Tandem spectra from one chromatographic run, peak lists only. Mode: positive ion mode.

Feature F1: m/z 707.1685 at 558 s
707.1674  999
357.0729  89
184.0748  65
355.0709  64
223.0635  63
361.0260  41
197.0763  36
299.0612  30
225.0609  29
356.0705  28
372.1007  28
431.0872  27
373.1042  25
137.0546  19
360.0296  19
341.0098  19
301.0609  18
251.1217  18
224.0643  17
123.0409  17
300.0620  17
359.0325  17
285.0044  16
374.1053  16
591.2894  15
281.0475  15
209.0803  15
153.0509  15

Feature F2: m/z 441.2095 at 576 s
133.0847  999
123.0417  795
193.0833  582
237.1096  504
255.1149  417
249.1078  391
114.0642  378
195.1017  374

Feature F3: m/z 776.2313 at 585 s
355.0691  999
299.0615  682
356.0703  501
371.1012  495
359.0276  444
223.0627  390
429.0861  249
285.0076  244
360.0280  236
357.0681  226
281.0512  220
341.0181  166
430.0874  145
300.0589  132
445.1188  132
225.0438  122
167.0536  113
372.1022  109
224.0599  103
301.0626  102
287.0091  93
373.0997  91
361.0324  91
297.0811  87
221.0889  80
431.0887  77
374.0835  75
123.0399  68

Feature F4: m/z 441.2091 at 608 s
123.0415  999
237.1116  617
239.1515  601
163.0722  566
121.0626  532
165.0925  366
251.1246  358
179.1025  329
193.0860  320
181.0826  299
253.1012  256
265.1394  232
209.0750  230
255.1212  222
235.1364  206

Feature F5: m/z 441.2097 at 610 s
123.0403  999
89.0605  739
237.1091  704
267.1202  543
209.0782  532
197.0787  475
133.0839  429
137.0548  413
181.0848  410
165.0877  352
223.0895  344
177.1143  333
135.1146  310
233.1942  310
439.1953  302

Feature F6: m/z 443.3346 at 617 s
443.3350  999
121.0629  109
181.0836  88
197.0784  83
277.2148  71
123.0425  57
315.1749  52
233.1947  49
165.0883  42
237.1073  39
251.1268  38
249.1092  34
221.1098  34
441.3142  34
311.1390  32
235.1284  30
89.0638  30
277.1387  30
179.0709  29

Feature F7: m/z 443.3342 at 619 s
443.3336  999
237.1101  146
121.0644  139
255.1200  112
277.2171  81
233.1929  80
123.0431  75
133.0870  68
89.0594  63
223.0944  63
251.1243  52
163.1119  51
123.0840  50
225.1079  48
441.2659  47
235.1349  42
137.0931  40

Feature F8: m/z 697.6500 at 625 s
697.6464  999
193.0829  90
137.0568  77
177.0896  68
181.0818  68
223.0932  64
237.1065  56
269.1345  53
367.1786  50
325.1244  49
253.1049  48
399.1993  48

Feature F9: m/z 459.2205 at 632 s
457.3496  999
123.0396  109
457.2430  85
183.0662  75
255.1214  72
195.1022  66
179.0742  60
193.0793  56
121.0631  50

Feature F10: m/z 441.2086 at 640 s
121.0658  999
209.0790  867
251.1248  707
439.2268  625
237.1103  588
255.1194  584
295.1516  576
165.0911  526
133.0841  452
89.0602  415
183.1053  415
223.0959  407
195.1003  403
221.1163  403
235.1300  362
181.0842  354
164.0787  345
197.0788  337
193.0800  333
151.0977  329
323.1497  312

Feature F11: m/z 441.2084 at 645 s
133.0842  999
123.0407  873
121.0619  777
237.1089  592
193.0795  504
251.0898  462
267.1251  458
181.0799  449
253.1038  374
251.1219  361
279.1200  340
325.1584  336
311.1834  332
281.1358  327
315.1830  327
249.1106  319

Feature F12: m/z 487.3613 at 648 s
487.3601  999
209.0784  103
123.0403  65
121.0672  46
223.0952  42
255.1232  40
277.1817  39

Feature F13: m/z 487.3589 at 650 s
487.3622  999
223.0980  117
267.1178  90
123.0807  62
165.0884  56
95.0809  55
209.0690  53
211.0878  53
233.1859  53
485.3105  50
123.0402  49
237.1112  49
121.0612  48

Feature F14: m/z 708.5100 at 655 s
551.3273  999
607.3904  940
495.2652  841
663.4517  803
608.3923  476
552.3301  387
664.4567  340
496.2695  278
708.5095  180
439.2033  133
553.3323  89
665.4579  82
609.3979  74
497.2708  50
440.2081  41

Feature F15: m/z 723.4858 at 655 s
685.4345  999
686.4370  313
551.3275  280
495.2657  280
607.3904  242
663.4534  176
552.3313  120
608.3936  115
664.4559  98
496.2681  73
439.2029  48
687.4387  41

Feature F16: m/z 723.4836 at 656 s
685.4332  999
686.4364  292
495.2638  217
551.3259  208
607.3898  203
663.4510  135
552.3286  86
608.3932  78
496.2627  63
664.4553  60

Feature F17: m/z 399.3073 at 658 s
399.3081  999
123.0402  129
137.0562  80
271.1539  70
209.0765  66
165.0876  65
195.0988  51
255.1181  48
223.0974  47
379.3205  47
237.1033  47
397.2217  44

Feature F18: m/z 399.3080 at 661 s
399.3101  999
121.0639  218
123.0419  172
147.0794  107
209.0800  93
193.0912  79
267.1216  78
365.1594  74
271.1159  57
271.1624  57
197.0795  55

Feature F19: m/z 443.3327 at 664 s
443.3337  999
197.0765  67
123.0396  66
255.1201  66
121.0642  64
181.0854  61
209.0784  45
165.0893  44
295.1523  38
238.1119  36
315.1807  33
199.0716  32
253.0991  29

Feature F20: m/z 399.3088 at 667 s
399.3102  999
121.0632  122
123.0402  85
209.0785  82
255.1201  73
165.0914  59
133.0828  57
193.0821  40
237.1104  40
197.0744  38

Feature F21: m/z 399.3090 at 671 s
399.3085  999
209.0785  186
207.1001  142
271.1520  100
121.0653  97
209.1168  85
179.0683  79
137.0560  79
237.1115  67
233.1900  65
165.0911  55

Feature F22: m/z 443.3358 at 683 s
443.3334  999
193.0829  61
237.1086  60
121.0615  46
133.0843  45
255.1182  42
167.0666  41
253.1047  37
253.1384  37

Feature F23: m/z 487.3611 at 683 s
487.3633  999
123.0413  122
193.0789  55
235.0903  52
197.0796  48
121.0654  41
223.0856  40
209.0770  39
265.1082  39

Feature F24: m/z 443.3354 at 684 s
443.3346  999
123.0412  127
121.0625  87
197.0764  59
237.1075  58
209.0728  38
235.1278  37
177.0847  30
193.0822  30
209.1192  30
315.1814  30
295.1487  30

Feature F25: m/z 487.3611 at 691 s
487.3613  999
123.0412  58
209.0786  56
211.0921  42
181.0813  38
137.0571  37
213.0765  36
191.0618  35

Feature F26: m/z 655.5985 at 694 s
655.5991  999
179.0706  33
209.0791  33
123.0416  32
181.0828  31
223.0933  30
335.2180  25
163.0756  25
195.1038  22
367.1723  22
211.0942  21

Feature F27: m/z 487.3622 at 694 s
487.3590  999
209.0781  101
123.0401  89
181.0887  72
221.1147  55
485.3955  55
429.3296  50
485.3171  49

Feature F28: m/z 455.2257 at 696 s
209.0778  999
123.0380  814
177.0906  486
223.0922  449
233.1092  418
197.0799  402

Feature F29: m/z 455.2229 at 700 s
123.0411  999
209.0817  840
453.2399  542
323.1371  436
197.0775  404
165.0472  391
291.1529  391
124.0458  351
125.0188  351
267.1205  318
309.1270  314

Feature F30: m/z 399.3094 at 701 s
399.3080  999
197.0754  121
123.0441  104
165.0928  94
121.0638  92
209.0740  84
237.1055  83
223.0910  67
177.0882  65
197.1177  58
271.1521  51

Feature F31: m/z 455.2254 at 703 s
123.0412  999
209.0777  623
237.1122  592
181.0826  496
195.0993  442
455.2311  407
453.2384  397
453.2117  303
193.0824  263
265.1416  226
325.1608  219

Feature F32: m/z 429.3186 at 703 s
429.3200  999
197.0764  81
427.3013  76
123.0386  76
86.0963  68
295.1558  52

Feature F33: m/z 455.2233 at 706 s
181.0836  999
237.1087  776
453.2522  611
267.1221  567
211.0913  514
249.1100  441
195.0945  437
197.0742  398
123.0425  383

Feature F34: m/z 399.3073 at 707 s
399.3080  999
123.0405  120
267.1190  117
209.0777  83
121.0631  66
271.1581  51
197.0735  47
163.0709  44

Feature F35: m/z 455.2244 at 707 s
123.0399  999
237.1130  562
121.0605  466
223.0951  433
183.0598  400
209.0797  396
138.0626  392
197.0761  366
125.0177  351
211.0951  337
363.1832  329
295.1521  318
95.0848  311
195.0981  289

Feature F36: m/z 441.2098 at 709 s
123.0410  999
181.0824  970
439.2274  548
235.1278  419
255.1216  390
295.1533  390
121.0630  376
133.0850  351
239.0887  340
369.1793  319
221.1122  311
164.0762  308
138.0628  286
379.2153  286
441.2081  283

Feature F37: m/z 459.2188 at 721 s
457.3501  999
123.0402  148
193.0835  115
181.0848  107
239.0830  77
457.2777  67
209.0774  66
207.0947  64
237.1162  63
137.0563  56
195.0965  55

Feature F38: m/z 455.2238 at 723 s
123.0413  999
455.2244  770
193.0825  574
251.1231  495
223.0939  485
237.1074  448
453.2046  445
209.0763  408
197.0771  405
179.1055  329
137.0578  319
163.0741  319
295.1497  312
125.0183  279
207.0983  269
325.1556  266
191.0662  256
181.0460  252

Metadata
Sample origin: Homo sapiens
Acquired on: maXis
Treatment: shipping simulation
Material: urine
Dataset: Urine Storage Study 5.16.22
